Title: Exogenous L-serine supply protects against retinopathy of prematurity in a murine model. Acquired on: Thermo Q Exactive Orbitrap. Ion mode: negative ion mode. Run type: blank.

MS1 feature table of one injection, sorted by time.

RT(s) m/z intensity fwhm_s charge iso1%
783 330.8910 1.3e4 8 - -
783 336.8764 1.1e4 7 - -
783 274.8711 1.1e4 15 - -
783 186.9635 8.0e3 14 - -
783 178.8828 5.9e3 17 - -
783 423.1599 5.8e3 14 - -
783 294.8948 5.7e3 16 - -
783 179.0182 5.1e3 32 - -
783 379.9187 5.1e3 11 - -
784 236.9014 2.1e4 22 - -
784 259.0212 2.0e4 12 - -
784 314.8787 1.9e4 19 - -
784 276.8939 1.9e4 33 - -
784 287.9520 9.4e3 12 - -
784 163.0233 8.6e3 75 - -
784 409.1439 7.2e3 8 - -
784 356.8602 6.7e3 26 - -
784 313.0027 6.4e3 29 - -
784 232.9512 5.9e3 12 - -
785 194.9450 2.4e4 23 - -
785 216.9270 2.3e4 47 - -
785 386.0321 2.0e4 11 - -
785 176.9345 1.9e4 26 - -
785 173.0076 1.9e4 17 - -
785 246.9487 9.3e3 44 - -
785 136.9606 8.7e3 58 - -
785 154.9735 8.0e3 10 - -
785 317.9470 6.9e3 18 - -
785 366.9254 6.8e3 12 - -
787 259.9693 2.3e4 19 - -
787 297.9541 1.3e4 14 - -
787 161.0443 6.6e3 104 - -
787 161.9922 6.5e3 22 - -
787 195.9906 5.7e3 22 - -
787 355.9319 5.3e3 8 - -
788 237.9874 2.1e4 12 - -
788 209.0288 1.9e4 37 - -
788 262.9519 1.7e4 17 - -
788 259.9599 1.3e4 21 - -
788 198.9164 1.2e4 32 - -
